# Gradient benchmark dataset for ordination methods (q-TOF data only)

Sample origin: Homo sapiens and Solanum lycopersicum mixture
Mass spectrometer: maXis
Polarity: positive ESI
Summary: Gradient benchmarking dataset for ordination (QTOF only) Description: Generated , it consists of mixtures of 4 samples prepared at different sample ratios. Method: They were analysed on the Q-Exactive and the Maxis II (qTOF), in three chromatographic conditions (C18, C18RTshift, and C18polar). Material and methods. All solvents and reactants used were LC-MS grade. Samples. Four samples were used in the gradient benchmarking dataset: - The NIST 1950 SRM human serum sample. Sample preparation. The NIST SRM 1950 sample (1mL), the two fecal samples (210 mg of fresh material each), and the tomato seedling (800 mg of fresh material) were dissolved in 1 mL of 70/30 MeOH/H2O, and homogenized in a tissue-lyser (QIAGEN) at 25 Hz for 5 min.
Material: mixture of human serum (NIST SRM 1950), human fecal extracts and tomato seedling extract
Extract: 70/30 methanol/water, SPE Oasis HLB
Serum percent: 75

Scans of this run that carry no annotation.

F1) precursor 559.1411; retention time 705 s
{483.730, 43},{375.083, 43},{359.069, 45},{358.073, 49},{357.069, 88},{301.069, 85},{300.061, 66},{299.064, 93},{287.008, 100},{285.006, 99},{227.038, 51},{225.059, 63},{223.063, 47}

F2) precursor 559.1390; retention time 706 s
{559.132, 100},{373.098, 1},{361.039, 1},{359.067, 1},{358.069, 2},{357.070, 6},{356.080, 2},{355.072, 2},{302.060, 1},{301.059, 4},{300.062, 1},{299.060, 1},{288.005, 1},{287.004, 4},{286.013, 2},{285.012, 3},{268.971, 1},{229.022, 1},{227.046, 5},{226.048, 4},{225.044, 6},{224.067, 3},{223.068, 1},{209.036, 1},{179.110, 1}

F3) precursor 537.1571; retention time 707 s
{373.085, 9},{371.099, 7},{359.018, 4},{358.069, 6},{357.074, 14},{356.071, 25},{355.069, 100},{339.035, 5},{304.018, 7},{303.021, 23},{301.064, 8},{300.064, 22},{299.061, 82},{297.080, 4},{288.008, 7},{287.009, 17},{286.014, 22},{285.010, 89},{283.041, 8},{282.053, 5},{281.053, 11},{268.976, 10},{266.999, 19},{227.036, 7},{226.044, 26},{225.044, 84},{224.066, 12},{223.064, 62},{207.033, 6},{167.060, 10},{149.052, 4}

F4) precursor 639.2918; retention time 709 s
{639.287, 36},{608.266, 5},{607.258, 7},{581.276, 11},{580.286, 14},{567.250, 7},{566.248, 28},{565.246, 100},{565.051, 6},{563.233, 4},{521.255, 7},{503.243, 4},{481.255, 6},{480.256, 9},{480.191, 5},{479.256, 5},{466.241, 7},{465.234, 10},{452.217, 5},{359.240, 6},{358.073, 4},{135.120, 5}

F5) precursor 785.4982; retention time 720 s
{535.271, 4},{491.280, 8},{317.206, 4},{185.075, 7},{184.075, 100}

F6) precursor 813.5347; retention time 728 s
{556.231, 5},{535.291, 11},{520.288, 10},{519.297, 29},{317.208, 5},{221.119, 5},{185.046, 6},{184.075, 100}

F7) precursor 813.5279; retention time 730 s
{601.296, 5},{552.541, 6},{537.284, 5},{536.291, 15},{535.287, 46},{520.295, 21},{519.292, 58},{343.320, 6},{308.288, 6},{259.204, 9},{243.083, 9},{188.944, 5},{186.942, 5},{185.082, 7},{184.952, 6},{184.074, 100},{86.099, 5}

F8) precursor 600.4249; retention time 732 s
{440.295, 9},{352.239, 19},{340.243, 28},{325.218, 16},{313.215, 17},{299.200, 14},{274.194, 12},{247.172, 12},{234.162, 9},{225.167, 11},{223.156, 9},{222.157, 16},{221.154, 100},{219.136, 12},{213.127, 12},{207.143, 13},{203.144, 17},{197.135, 9},{185.132, 11},{183.118, 11},{181.122, 20},{173.138, 14},{171.120, 11},{165.092, 55},{163.115, 17},{159.119, 15},{157.103, 17},{151.076, 11},{147.116, 10},{147.083, 17},{145.100, 13},{135.081, 11},{133.104, 10},{125.059, 11},{119.086, 11},{105.071, 11}

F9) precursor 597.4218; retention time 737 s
{440.298, 15},{352.240, 14},{340.239, 24},{326.222, 9},{325.211, 23},{313.224, 10},{299.199, 14},{297.183, 12},{287.203, 19},{286.196, 11},{274.200, 10},{259.175, 14},{247.171, 16},{240.186, 11},{234.160, 18},{233.158, 10},{221.154, 100},{211.147, 13},{207.138, 14},{203.145, 31},{187.112, 18},{185.130, 15},{183.115, 11},{181.124, 17},{179.106, 9},{171.119, 13},{165.092, 61},{163.116, 14},{157.102, 12},{151.077, 10},{145.105, 14},{143.092, 11},{137.099, 12},{131.087, 9},{121.102, 13},{119.085, 16}

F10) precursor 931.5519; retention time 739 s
{931.543, 100},{769.485, 4},{681.345, 7},{654.318, 6},{653.304, 10},{597.403, 4},{547.969, 4},{347.093, 3},{335.257, 3},{307.224, 3}

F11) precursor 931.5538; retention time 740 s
{931.541, 100},{770.480, 1},{769.492, 2},{682.351, 1},{681.331, 5},{654.318, 6},{653.314, 6},{418.186, 1},{347.091, 1},{336.256, 1},{313.269, 1},{201.062, 1}

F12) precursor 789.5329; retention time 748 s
{787.148, 9},{610.456, 6},{609.453, 13},{336.261, 9},{335.257, 30},{275.201, 7},{220.179, 9},{219.176, 29},{185.075, 7},{184.075, 100},{135.120, 4},{109.103, 4}

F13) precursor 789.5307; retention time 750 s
{786.150, 6},{610.452, 14},{609.448, 31},{349.238, 20},{336.261, 19},{335.259, 88},{276.208, 7},{275.201, 39},{257.195, 5},{220.176, 14},{219.176, 85},{201.164, 6},{185.080, 9},{184.075, 100},{179.147, 4},{159.118, 5},{147.117, 7},{133.105, 6},{107.088, 5},{105.073, 4}

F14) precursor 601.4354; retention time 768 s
{440.294, 9},{367.265, 6},{352.237, 10},{340.242, 14},{313.219, 9},{299.204, 10},{287.197, 6},{286.197, 8},{247.169, 7},{237.167, 6},{233.159, 6},{225.132, 9},{222.156, 11},{221.155, 100},{211.147, 11},{209.137, 7},{207.141, 13},{203.144, 36},{199.149, 8},{197.132, 12},{189.129, 12},{183.116, 6},{181.125, 9},{175.114, 9},{171.120, 11},{166.098, 9},{165.091, 44},{161.099, 9},{159.118, 22},{157.101, 13},{151.076, 13},{145.104, 13},{133.103, 13},{131.087, 7},{121.101, 8},{119.085, 9}

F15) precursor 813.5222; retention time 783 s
{813.514, 46},{535.293, 6},{519.284, 9},{184.075, 100}

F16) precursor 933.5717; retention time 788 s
{771.476, 37},{682.367, 29},{681.346, 92},{655.336, 78},{630.274, 35},{629.278, 81},{607.304, 29},{590.491, 41},{590.388, 27},{589.497, 53},{493.300, 31},{351.256, 43},{314.283, 30},{313.275, 100},{313.244, 33},{305.959, 35},{277.227, 36},{179.147, 40},{129.077, 41},{93.072, 35}

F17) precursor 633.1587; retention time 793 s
{633.151, 100},{605.269, 3},{545.262, 2},{520.409, 1},{519.415, 4},{373.082, 2},{371.087, 2},{362.012, 1},{361.031, 4},{359.026, 1},{358.079, 4},{357.068, 9},{356.062, 3},{355.075, 4},{301.061, 6},{300.063, 3},{299.068, 3},{287.013, 6},{286.009, 2},{281.160, 1},{270.982, 2},{269.004, 1},{264.000, 1},{228.037, 2},{227.046, 2},{226.056, 2},{225.055, 4},{224.063, 3},{223.067, 3},{167.058, 2},{147.118, 2}

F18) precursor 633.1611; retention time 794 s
{605.263, 9},{545.269, 17},{431.085, 11},{375.080, 8},{374.095, 11},{373.097, 10},{362.030, 14},{361.025, 30},{360.027, 17},{359.072, 8},{359.023, 11},{358.071, 37},{357.069, 100},{356.072, 42},{355.068, 30},{343.019, 21},{305.020, 9},{302.060, 15},{301.063, 46},{300.064, 29},{299.065, 55},{288.011, 8},{287.009, 28},{286.013, 31},{285.014, 31},{281.054, 9},{277.179, 8},{268.001, 9},{227.042, 29},{226.048, 25},{225.053, 39},{224.067, 26},{223.065, 41},{169.054, 8},{169.032, 10},{167.057, 9}

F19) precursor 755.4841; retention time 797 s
{753.458, 6},{629.437, 8},{505.277, 13},{492.267, 6},{491.264, 12},{331.257, 5},{307.224, 6},{184.075, 100},{173.137, 5},{93.073, 7}

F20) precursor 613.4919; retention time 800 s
{613.484, 100},{595.472, 23},{539.446, 13},{521.435, 13},{337.272, 17},{336.259, 14},{335.259, 51},{333.244, 11},{299.241, 8},{263.236, 9},{261.222, 37},{259.208, 26},{219.174, 8},{215.182, 12},{203.179, 9},{201.167, 12},{199.150, 9},{189.163, 9},{187.149, 19},{185.133, 12},{175.149, 11},{173.134, 32},{171.119, 8},{161.132, 14},{159.119, 13},{149.134, 16},{147.119, 22},{145.101, 8},{135.115, 17},{133.102, 21},{131.087, 9},{123.119, 11},{121.102, 15},{109.103, 16},{95.087, 13},{93.071, 9}

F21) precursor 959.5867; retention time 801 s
{798.512, 8},{797.511, 16},{683.349, 8},{682.346, 38},{682.279, 5},{681.344, 100},{519.301, 6},{405.135, 6},{337.266, 6},{336.262, 8},{335.257, 18},{261.224, 5}

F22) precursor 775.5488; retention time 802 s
{614.485, 6},{613.483, 15},{595.478, 4},{405.267, 5},{387.254, 5},{369.242, 8},{337.270, 8},{336.262, 23},{335.258, 100},{333.242, 5},{317.246, 4},{303.231, 6},{301.217, 5},{262.222, 7},{261.221, 30},{259.209, 10},{243.213, 6},{173.134, 9},{163.150, 5},{161.135, 6},{159.119, 8},{149.134, 7},{147.117, 6},{145.101, 5},{135.119, 11},{133.104, 7},{121.103, 10},{109.101, 5},{107.086, 5},{95.088, 6}

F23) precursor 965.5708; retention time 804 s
{963.581, 29},{962.586, 62},{961.575, 96},{833.453, 17},{832.458, 14},{831.456, 33},{683.354, 12},{659.360, 14},{571.236, 17},{553.228, 8},{498.310, 10},{497.310, 24},{479.296, 14},{413.131, 7},{412.193, 8},{410.189, 11},{409.188, 9},{381.031, 8},{377.264, 7},{337.276, 9},{337.148, 16},{336.259, 11},{336.155, 16},{335.258, 100},{335.149, 27},{333.149, 12},{332.153, 20},{317.250, 11},{279.087, 9},{262.231, 7},{261.224, 23},{245.048, 8},{159.115, 7},{135.118, 7},{127.038, 11},{97.031, 20}

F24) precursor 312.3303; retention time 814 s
{312.327, 100},{237.885, 3},{218.873, 3},{186.196, 4},{149.094, 3},{144.134, 4},{111.121, 3},{110.098, 3},{102.095, 10},{98.107, 3},{88.078, 5}

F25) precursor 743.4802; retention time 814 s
{743.470, 100},{628.479, 2},{499.681, 2},{494.297, 3},{493.281, 15},{492.267, 5},{491.262, 24},{469.291, 2},{307.231, 4},{265.254, 2},{263.234, 2},{184.075, 19},{159.064, 2},{158.963, 2},{147.119, 2},{145.066, 2},{121.101, 2},{95.086, 2}

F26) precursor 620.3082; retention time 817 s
{593.276, 5},{562.290, 14},{561.285, 36},{558.017, 35},{541.011, 9},{540.006, 100},{477.989, 41},{475.993, 22},{457.983, 6},{455.988, 23},{415.973, 13},{413.976, 15},{393.971, 23},{373.964, 4},{353.957, 5},{351.960, 8},{333.949, 4},{331.955, 12},{329.958, 4},{290.926, 4},{289.943, 7},{125.992, 4}

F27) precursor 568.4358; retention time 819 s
{338.262, 26},{285.224, 19},{237.163, 21},{223.146, 29},{213.166, 23},{211.151, 50},{210.137, 20},{209.133, 60},{199.149, 37},{198.137, 21},{197.134, 63},{196.125, 25},{195.117, 34},{191.145, 35},{186.138, 23},{185.134, 55},{183.119, 46},{181.102, 27},{175.150, 54},{174.136, 20},{173.134, 23},{171.118, 56},{169.104, 36},{161.134, 19},{159.117, 68},{157.102, 68},{148.122, 21},{147.119, 56},{145.103, 100},{135.119, 21},{133.102, 48},{131.088, 51},{123.082, 28},{121.102, 28},{119.086, 63},{105.070, 30}

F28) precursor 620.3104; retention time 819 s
{594.278, 4},{593.275, 15},{575.264, 5},{563.295, 5},{562.289, 35},{561.285, 100},{558.018, 29},{541.011, 9},{540.006, 87},{533.254, 6},{477.990, 32},{475.993, 16},{461.232, 8},{460.224, 9},{459.218, 6},{457.984, 4},{455.987, 16},{415.975, 11},{413.978, 11},{393.971, 17},{351.959, 6},{331.956, 10},{289.944, 5}

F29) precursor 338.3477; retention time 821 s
{321.316, 23},{303.304, 32},{296.331, 37},{282.283, 13},{279.266, 17},{233.225, 12},{205.194, 24},{191.182, 18},{184.173, 13},{181.158, 23},{177.163, 18},{163.152, 22},{153.128, 23},{149.134, 61},{142.126, 18},{139.112, 23},{135.117, 100},{128.110, 31},{125.097, 45},{123.117, 45},{121.101, 73},{114.091, 44},{111.115, 24},{111.081, 75},{111.063, 12},{109.102, 64},{108.091, 18},{107.086, 52},{100.078, 77},{97.102, 60},{97.065, 60},{95.087, 57},{93.070, 41},{86.062, 18},{83.085, 14},{81.071, 16}

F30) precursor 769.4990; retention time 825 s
{607.420, 6},{520.297, 12},{519.290, 34},{492.268, 23},{491.261, 100},{360.296, 5},{342.280, 9},{335.261, 8},{313.274, 4},{308.236, 7},{307.229, 4},{243.083, 7},{185.025, 4},{184.074, 15}

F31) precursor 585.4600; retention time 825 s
{567.437, 46},{558.018, 100},{335.260, 45},{309.238, 24},{307.227, 65},{271.204, 35},{261.224, 28},{259.208, 37},{247.203, 28},{239.179, 27},{231.216, 27},{231.177, 41},{229.192, 33},{217.196, 24},{215.177, 34},{213.159, 25},{211.148, 30},{201.165, 26},{199.155, 35},{187.151, 28},{185.135, 43},{173.135, 30},{171.118, 42},{161.132, 35},{159.120, 56},{157.102, 42},{145.105, 40},{135.118, 49},{133.104, 30},{131.084, 33},{121.104, 43},{119.090, 31},{109.103, 49},{107.087, 44},{95.087, 27},{91.056, 29}

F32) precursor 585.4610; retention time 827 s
{567.442, 78},{511.416, 35},{493.403, 57},{337.273, 33},{335.258, 100},{309.241, 45},{307.227, 90},{261.223, 68},{259.209, 39},{233.191, 47},{231.176, 38},{215.180, 68},{213.165, 50},{201.166, 42},{189.165, 32},{187.150, 55},{185.133, 40},{175.150, 61},{173.134, 60},{171.118, 37},{161.133, 81},{159.119, 72},{157.103, 31},{149.134, 84},{147.117, 71},{145.103, 74},{135.118, 75},{133.102, 96},{131.086, 49},{123.118, 69},{121.102, 65},{119.087, 53},{109.102, 68},{107.086, 57},{105.071, 35},{95.086, 58}

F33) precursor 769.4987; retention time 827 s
{520.295, 13},{519.295, 52},{493.267, 5},{492.265, 26},{491.261, 100},{469.279, 5},{335.259, 6},{307.230, 5}

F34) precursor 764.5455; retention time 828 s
{585.451, 8},{567.441, 24},{491.263, 10},{337.277, 6},{336.265, 22},{335.258, 81},{333.250, 6},{309.243, 7},{308.232, 18},{307.229, 100},{261.223, 11},{243.210, 8},{233.191, 24},{231.180, 5},{216.182, 5},{215.181, 22},{213.167, 4},{189.166, 5},{186.082, 6},{185.078, 8},{184.075, 57},{173.135, 9},{163.152, 6},{159.116, 4},{149.133, 8},{147.115, 10},{145.103, 8},{135.117, 12},{133.104, 5},{123.119, 7},{121.103, 15},{119.087, 4},{109.102, 9},{95.088, 7}

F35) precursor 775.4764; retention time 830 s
{773.493, 18},{772.490, 100},{771.494, 23},{545.214, 9},{543.215, 15},{497.311, 20},{494.277, 10},{493.279, 17},{492.269, 9},{479.193, 9},{470.280, 28},{469.280, 48},{382.167, 18},{381.161, 11},{342.278, 14},{337.153, 10},{336.264, 11},{336.151, 9},{335.255, 38},{335.155, 25},{311.027, 8},{308.232, 15},{307.229, 46},{307.122, 13},{304.123, 10},{239.059, 9},{237.038, 8},{229.004, 10},{227.019, 11},{215.179, 9},{184.074, 22},{147.120, 14},{145.052, 10},{135.118, 8},{121.102, 10},{81.070, 9}

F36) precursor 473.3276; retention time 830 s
{418.258, 5},{417.243, 11},{365.281, 6},{362.194, 25},{361.193, 100},{306.136, 12},{305.129, 72},{249.073, 38},{147.124, 6}

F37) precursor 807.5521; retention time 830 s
{335.259, 17},{307.230, 16},{185.080, 4},{184.075, 100},{135.118, 5}

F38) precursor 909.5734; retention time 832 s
{771.498, 15},{770.488, 81},{769.487, 100},{659.354, 24},{659.296, 14},{654.318, 22},{653.318, 35},{491.254, 18},{314.273, 14},{311.266, 18},{305.979, 39},{283.036, 16},{111.121, 15}

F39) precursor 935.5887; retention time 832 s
{933.201, 44},{774.522, 15},{773.529, 28},{771.495, 33},{770.500, 45},{769.489, 100},{769.413, 23},{682.364, 19},{681.344, 43},{658.352, 24},{657.327, 34}

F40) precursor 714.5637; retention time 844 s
{534.489, 7},{517.476, 4},{516.478, 11},{280.266, 15},{272.261, 9},{263.257, 16},{262.254, 100},{251.256, 4},{250.255, 9},{149.132, 5},{133.105, 4}
